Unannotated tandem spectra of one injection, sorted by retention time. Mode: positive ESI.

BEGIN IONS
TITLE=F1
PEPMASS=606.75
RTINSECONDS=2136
490.73 100
488.74 56
548.80 13
372.80 9
374.85 7
486.74 5
546.80 4
256.88 4
254.97 3
370.88 3
END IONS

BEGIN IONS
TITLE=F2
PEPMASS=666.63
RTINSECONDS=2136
550.67 100
548.80 83
608.66 26
432.80 16
606.74 11
546.87 10
430.85 7
434.91 6
490.89 4
492.72 3
END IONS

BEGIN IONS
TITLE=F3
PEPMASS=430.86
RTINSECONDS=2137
314.94 100
372.84 67
312.84 37
196.81 28
198.92 23
256.88 12
370.85 10
254.78 8
END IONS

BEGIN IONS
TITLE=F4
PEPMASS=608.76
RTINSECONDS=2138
490.79 100
492.70 86
550.76 19
488.77 13
374.89 11
372.86 8
256.83 5
548.79 5
433.04 4
376.87 3
258.82 2
254.96 2
END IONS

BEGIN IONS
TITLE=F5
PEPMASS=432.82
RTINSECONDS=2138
316.79 100
314.95 96
374.88 95
198.87 47
372.70 32
196.83 23
256.88 17
200.96 14
313.01 10
258.85 8
254.92 4
END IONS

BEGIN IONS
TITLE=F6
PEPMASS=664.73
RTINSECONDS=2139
548.82 100
546.80 45
606.78 22
430.86 10
432.88 7
604.78 4
544.64 4
490.86 2
END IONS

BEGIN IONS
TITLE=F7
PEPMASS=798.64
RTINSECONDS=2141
682.69 100
680.57 78
740.70 53
564.77 20
738.54 15
730.65 13
566.81 12
678.79 7
562.79 6
666.59 6
672.76 4
664.82 4
622.77 4
724.67 4
END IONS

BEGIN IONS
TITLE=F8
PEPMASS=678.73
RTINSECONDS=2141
562.75 100
560.80 43
610.81 41
620.60 21
552.63 16
446.81 11
550.92 8
444.85 8
558.69 8
618.81 5
560.16 4
553.40 4
649.58 4
504.82 3
END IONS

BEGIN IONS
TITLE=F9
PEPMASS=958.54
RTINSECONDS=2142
782.65 100
784.73 80
780.59 31
938.56 6
943.36 4
914.28 3
929.21 2
900.32 2
END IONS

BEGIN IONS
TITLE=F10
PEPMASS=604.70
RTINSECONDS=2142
488.86 100
486.79 27
546.81 15
372.77 12
370.91 6
536.76 6
254.92 5
589.27 5
256.96 5
576.21 4
604.57 4
595.83 3
421.13 3
559.61 3
END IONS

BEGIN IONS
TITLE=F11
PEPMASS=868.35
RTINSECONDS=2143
849.08 100
853.01 95
853.97 81
844.79 79
838.79 68
856.33 57
851.05 53
793.84 51
828.92 36
723.16 36
808.55 36
857.08 35
800.56 35
847.28 32
END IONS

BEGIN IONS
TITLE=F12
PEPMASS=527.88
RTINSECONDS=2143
527.52 100
518.09 22
512.55 22
522.78 10
509.48 10
464.08 8
498.88 8
483.62 8
487.04 8
521.51 7
482.29 7
402.10 6
350.28 6
472.20 5
END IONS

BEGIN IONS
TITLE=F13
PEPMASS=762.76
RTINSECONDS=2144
694.70 100
636.83 55
751.30 41
750.55 37
743.07 34
733.76 33
748.50 28
646.74 27
738.90 23
747.55 21
626.81 21
739.64 20
568.59 13
752.34 12
END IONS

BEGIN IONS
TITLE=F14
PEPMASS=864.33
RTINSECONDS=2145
849.22 100
852.17 39
852.88 39
796.70 33
840.93 29
850.41 27
764.09 26
805.77 26
848.46 23
855.12 21
804.86 21
845.11 20
835.41 20
836.62 18
END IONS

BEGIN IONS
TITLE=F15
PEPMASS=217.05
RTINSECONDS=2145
80.69 100
90.81 15
148.88 15
217.17 12
158.97 4
175.93 4
98.78 3
END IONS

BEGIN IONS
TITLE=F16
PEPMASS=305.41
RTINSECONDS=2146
305.24 100
236.92 26
213.32 24
212.27 16
260.84 11
90.75 9
263.96 7
158.94 3
246.96 3
244.96 2
287.18 2
258.97 2
240.86 1
264.91 1
END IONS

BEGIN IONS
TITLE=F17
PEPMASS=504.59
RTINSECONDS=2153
486.77 100
485.64 83
463.04 61
463.88 58
495.73 57
376.94 41
386.75 41
402.08 37
504.47 35
232.41 33
282.23 31
423.10 30
320.75 29
388.87 29
END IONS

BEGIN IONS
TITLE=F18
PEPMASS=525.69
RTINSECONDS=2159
484.96 100
525.56 77
483.75 71
513.60 5
501.54 5
506.27 4
507.99 4
443.92 3
358.41 3
443.04 3
502.58 2
END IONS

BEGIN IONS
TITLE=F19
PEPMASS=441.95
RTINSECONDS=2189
367.82 100
368.95 18
385.94 15
442.05 4
397.82 4
386.89 3
END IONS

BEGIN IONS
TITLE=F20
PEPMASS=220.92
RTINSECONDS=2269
72.87 100
205.04 100
204.15 47
203.05 21
206.08 16
221.17 14
193.23 10
164.94 8
179.21 6
175.04 5
192.08 4
133.03 4
161.20 4
206.96 4
END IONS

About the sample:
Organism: Actaea racemosa
MS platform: LTQ XL
This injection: material: seed extract
Title: Analysis of botanicals and botanical supplements by LC-MS/MS-based molecular networking: approaches for annotating plant metabolites and authentication
